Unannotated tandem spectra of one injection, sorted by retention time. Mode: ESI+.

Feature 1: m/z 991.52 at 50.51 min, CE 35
data = {973.87: 100, 974.79: 64, 878.59: 63, 973.01: 57, 963.64: 56, 877.92: 37, 876.63: 29, 892.51: 25, 860.62: 24, 945.93: 22, 664.32: 17, 946.65: 16, 956.50: 16, 551.06: 13, 777.56: 13, 944.79: 12, 861.64: 10, 955.69: 10}

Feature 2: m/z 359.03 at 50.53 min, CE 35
data = {340.98: 100, 342.09: 19, 340.25: 18, 212.09: 13, 339.06: 9, 317.66: 9, 358.87: 7, 314.35: 7, 270.15: 6, 327.04: 6, 315.17: 6, 271.02: 5, 313.23: 5, 338.32: 5, 269.13: 5, 322.87: 4, 330.21: 4, 331.20: 3}

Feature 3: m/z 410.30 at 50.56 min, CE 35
data = {392.17: 100, 393.13: 53, 391.57: 41, 368.85: 29, 367.16: 22, 263.18: 12, 178.12: 11, 365.99: 11, 381.55: 10, 364.95: 10, 374.06: 9, 390.16: 9, 315.98: 9, 316.95: 8, 351.21: 6, 382.55: 6, 350.49: 6, 206.14: 6}

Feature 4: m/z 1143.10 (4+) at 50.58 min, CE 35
data = {1124.62: 100, 1437.66: 64, 1557.34: 50, 1045.60: 50, 1201.69: 50, 1125.39: 49, 932.60: 49, 1213.55: 44, 1122.38: 40, 1380.93: 38, 1325.64: 37, 1130.45: 36, 1430.56: 35, 1175.82: 35, 1438.51: 35, 1250.97: 34, 1126.82: 34, 1429.18: 33}

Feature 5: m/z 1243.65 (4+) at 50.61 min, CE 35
data = {1224.74: 100, 1223.87: 67, 1453.52: 64, 1196.75: 63, 1153.35: 61, 1208.29: 45, 1192.23: 42, 1216.35: 38, 1364.96: 36, 1179.71: 35, 1483.06: 35, 1409.61: 35, 1335.19: 33, 1400.36: 32, 1566.66: 32, 1221.45: 31, 1436.40: 31, 1110.79: 29}

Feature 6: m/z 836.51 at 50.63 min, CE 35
data = {818.27: 100, 776.66: 44, 721.81: 37, 800.13: 33, 817.42: 25, 819.18: 23, 627.57: 20, 722.94: 18, 798.47: 18, 790.89: 17, 740.38: 16, 809.19: 15, 758.61: 15, 741.65: 15, 815.00: 15, 699.99: 14, 789.60: 13, 759.53: 12}

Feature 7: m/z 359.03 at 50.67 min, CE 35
data = {341.06: 100, 340.26: 23, 342.18: 12, 315.15: 10, 318.00: 9, 330.48: 7, 270.02: 7, 212.05: 6, 338.88: 6, 358.87: 5, 269.24: 5, 270.91: 5, 264.88: 4, 314.01: 4, 323.06: 4, 327.04: 4, 299.09: 3, 313.08: 3}

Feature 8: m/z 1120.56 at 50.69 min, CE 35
data = {1103.60: 100, 1102.41: 92, 1092.63: 90, 1007.70: 63, 1021.46: 52, 1085.37: 43, 878.61: 37, 1007.09: 35, 1075.23: 33, 551.28: 29, 1100.02: 25, 1091.76: 21, 890.07: 21, 1010.87: 19, 983.59: 19, 1060.84: 18, 1060.23: 16, 793.26: 15}

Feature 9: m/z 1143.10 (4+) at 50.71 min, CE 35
data = {1437.96: 100, 953.38: 64, 1126.67: 57, 1124.39: 56, 1129.47: 55, 1075.96: 55, 1201.94: 50, 1428.58: 46, 1125.54: 42, 1438.68: 41, 1065.58: 39, 1045.38: 38, 954.25: 37, 1259.43: 36, 951.27: 34, 1283.83: 34, 1367.50: 33, 958.82: 32}

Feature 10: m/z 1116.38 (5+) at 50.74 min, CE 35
data = {1099.74: 100, 1097.85: 76, 1103.21: 73, 1098.72: 59, 1229.55: 54, 1200.65: 50, 1213.42: 44, 964.82: 43, 1045.67: 43, 1228.67: 40, 1446.26: 39, 1175.90: 38, 1171.22: 38, 1201.50: 37, 1001.76: 37, 933.62: 33, 1208.87: 32, 1286.33: 30}

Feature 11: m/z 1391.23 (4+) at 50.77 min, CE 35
data = {1437.48: 100, 1202.35: 69, 1343.42: 68, 1594.76: 67, 1480.09: 65, 1480.99: 61, 1562.08: 59, 1191.89: 56, 1633.55: 56, 1557.03: 54, 951.27: 54, 1315.51: 49, 1518.23: 47, 1555.84: 46, 1245.51: 45, 1374.62: 43, 932.54: 43, 1560.54: 42}

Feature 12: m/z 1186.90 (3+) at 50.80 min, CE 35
data = {1168.88: 100, 1091.22: 40, 1135.60: 37, 1528.96: 35, 1706.33: 35, 1535.12: 35, 1164.14: 33, 1096.24: 30, 1126.92: 29, 1137.30: 28, 1167.48: 26, 1140.46: 25, 1577.66: 24, 1160.70: 24, 1050.47: 23, 1074.73: 23, 1125.75: 22, 1110.54: 22}

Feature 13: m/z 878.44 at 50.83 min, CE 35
data = {860.44: 100, 861.48: 76, 850.40: 41, 765.38: 37, 764.45: 18, 843.45: 14, 763.54: 14, 779.48: 13, 833.50: 13, 664.14: 12, 761.44: 11, 551.13: 10, 692.35: 10, 842.50: 9, 832.01: 9, 579.17: 8, 859.47: 8, 651.42: 7}

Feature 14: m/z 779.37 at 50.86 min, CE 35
data = {761.25: 100, 762.39: 67, 664.35: 37, 666.33: 33, 551.22: 32, 751.64: 24, 744.24: 22, 665.15: 21, 742.92: 17, 760.29: 17, 734.38: 15, 480.25: 15, 758.34: 14, 647.53: 12, 733.31: 10, 719.62: 10, 759.14: 9, 534.40: 9}

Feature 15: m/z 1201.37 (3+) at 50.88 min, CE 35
data = {1183.68: 100, 1184.79: 47, 826.36: 45, 1182.54: 39, 1171.62: 35, 1157.47: 34, 1141.67: 34, 1179.20: 24, 1045.63: 19, 1044.57: 19, 1283.72: 16, 1110.76: 15, 1107.49: 15, 1028.31: 14, 1117.51: 14, 1136.26: 14, 1410.06: 14, 1373.72: 13}

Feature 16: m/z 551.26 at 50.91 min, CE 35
data = {533.02: 100, 534.17: 52, 437.04: 16, 515.21: 15, 523.25: 15, 252.11: 11, 506.24: 10, 505.06: 9, 457.24: 9, 507.04: 8, 516.27: 8, 456.63: 8, 438.18: 7, 488.14: 6, 492.06: 6, 491.33: 6, 550.87: 6, 509.60: 5}

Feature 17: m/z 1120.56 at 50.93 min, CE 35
data = {1102.55: 100, 1007.62: 56, 1103.53: 55, 1101.89: 51, 1099.75: 30, 779.44: 26, 1085.52: 25, 1084.28: 20, 1092.77: 20, 989.28: 18, 878.38: 18, 991.37: 17, 961.88: 17, 647.71: 17, 1006.72: 17, 1076.26: 15, 917.26: 13, 934.47: 13}

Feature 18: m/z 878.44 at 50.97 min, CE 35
data = {860.43: 100, 861.44: 89, 850.56: 53, 765.47: 47, 859.63: 23, 763.62: 17, 779.41: 17, 761.52: 16, 832.62: 14, 843.59: 13, 818.87: 12, 833.57: 12, 842.91: 12, 664.46: 11, 764.44: 10, 551.39: 10, 579.41: 10, 650.45: 10}

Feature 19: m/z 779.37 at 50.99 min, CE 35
data = {761.47: 100, 762.45: 84, 760.64: 53, 664.39: 44, 666.32: 42, 751.37: 34, 551.25: 27, 758.51: 24, 534.18: 20, 665.35: 20, 734.47: 20, 480.34: 19, 744.49: 17, 743.19: 16, 437.24: 16, 719.89: 16, 732.65: 14, 657.97: 13}

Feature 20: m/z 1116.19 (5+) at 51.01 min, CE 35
data = {1103.34: 100, 1097.64: 77, 1184.64: 50, 1098.90: 47, 1046.77: 46, 1099.77: 37, 964.67: 35, 1228.42: 35, 1296.89: 35, 958.94: 33, 1082.35: 32, 1200.48: 30, 1213.04: 29, 1093.45: 29, 1201.78: 29, 1079.46: 28, 1057.05: 28, 1209.84: 26}

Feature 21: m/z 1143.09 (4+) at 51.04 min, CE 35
data = {1438.04: 100, 1124.72: 50, 1431.05: 38, 1288.74: 37, 839.18: 36, 1130.43: 35, 932.74: 35, 1250.90: 35, 1106.67: 35, 1084.56: 34, 1437.16: 33, 1115.84: 32, 1045.64: 32, 999.33: 32, 1381.17: 31, 1259.62: 31, 1354.83: 28, 836.95: 28}

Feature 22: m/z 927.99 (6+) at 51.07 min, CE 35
data = {909.28: 100, 910.01: 81, 882.02: 62, 813.37: 48, 1201.41: 44, 1220.43: 44, 903.55: 40, 1157.94: 36, 1000.68: 35, 858.98: 31, 891.88: 29, 874.98: 29, 908.29: 29, 1110.98: 28, 1197.12: 28, 758.54: 28, 968.71: 28, 1174.55: 28}

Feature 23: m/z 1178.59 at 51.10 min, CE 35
data = {1160.62: 100, 1159.72: 99, 1161.71: 74, 1142.92: 46, 1064.30: 39, 1135.05: 33, 1133.22: 33, 1156.90: 26, 878.60: 26, 1149.65: 25, 991.74: 21, 1113.49: 19, 1131.89: 19, 1114.83: 16, 1144.00: 16, 1048.15: 16, 473.85: 15, 1040.71: 15}

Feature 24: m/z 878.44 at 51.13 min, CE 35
data = {860.60: 100, 861.49: 91, 850.40: 71, 765.47: 55, 859.79: 55, 761.40: 17, 763.79: 15, 764.57: 13, 843.52: 13, 833.67: 12, 551.36: 11, 692.43: 11, 779.44: 11, 833.06: 10, 831.65: 10, 818.76: 10, 664.39: 9, 741.36: 9}

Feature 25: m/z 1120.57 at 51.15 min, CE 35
data = {1102.73: 100, 1007.58: 82, 1103.69: 75, 1092.21: 50, 1102.04: 50, 1075.92: 34, 1005.99: 31, 1100.88: 30, 989.24: 30, 1099.41: 29, 878.53: 27, 1092.84: 26, 1085.02: 25, 1021.77: 24, 1094.15: 21, 983.07: 20, 1066.30: 18, 1083.81: 18}

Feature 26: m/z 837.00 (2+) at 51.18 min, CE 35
data = {818.50: 100, 819.29: 33, 932.52: 30, 801.04: 28, 627.49: 23, 1045.61: 21, 777.80: 19, 723.05: 16, 722.22: 14, 791.14: 14, 700.94: 14, 740.73: 14, 790.19: 13, 658.28: 13, 1046.74: 12, 817.26: 10, 758.52: 10, 820.52: 9}

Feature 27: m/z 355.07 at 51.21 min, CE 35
data = {266.97: 100, 336.86: 33, 284.95: 13, 311.00: 5, 314.03: 4, 338.04: 4, 327.04: 4, 319.09: 4, 334.96: 4, 309.13: 4, 339.12: 3, 260.88: 3, 354.93: 3, 268.97: 2, 295.28: 2, 313.09: 1, 274.91: 1, 297.15: 1}

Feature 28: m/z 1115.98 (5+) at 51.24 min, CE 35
data = {1099.20: 100, 1228.60: 98, 1097.32: 86, 1098.37: 72, 1200.16: 69, 1343.61: 53, 1056.00: 50, 979.43: 48, 1093.64: 45, 1202.55: 40, 1445.50: 40, 1201.48: 39, 932.27: 38, 1133.94: 37, 964.86: 34, 1269.16: 34, 1257.33: 32, 714.55: 32}

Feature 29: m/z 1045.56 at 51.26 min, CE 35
data = {1027.10: 100, 1027.83: 83, 1001.51: 57, 1015.59: 54, 1028.63: 50, 758.57: 33, 1024.87: 25, 931.72: 20, 741.31: 20, 985.69: 19, 879.29: 19, 1009.53: 16, 1030.99: 16, 845.16: 15, 983.97: 15, 1000.71: 13, 958.36: 12, 584.44: 11}

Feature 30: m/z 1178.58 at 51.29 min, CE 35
data = {1160.61: 100, 1159.57: 46, 1103.18: 40, 1142.40: 34, 1078.57: 33, 1150.56: 30, 1149.71: 30, 1132.10: 28, 878.54: 23, 1048.21: 21, 1064.19: 20, 860.81: 16, 1143.43: 15, 1065.37: 15, 1161.68: 13, 1049.67: 13, 619.39: 12, 1066.05: 12}

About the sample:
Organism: Homo sapiens
Instrument: Thermo LTQ XL
Study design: In-gel proteomic characterization of pooled exercise-induced sweat to deepen coverage of the sweat protein content. Pooled sweat was separated on two SDS-PAGE gels with different loading (peptide-based vs protein-based), and gel slices were analysed.
Fraction: gel slice 9
Treatment: exercise on treadmill
Material: sweat
Method: gel loaded with 175ug_Peptide
This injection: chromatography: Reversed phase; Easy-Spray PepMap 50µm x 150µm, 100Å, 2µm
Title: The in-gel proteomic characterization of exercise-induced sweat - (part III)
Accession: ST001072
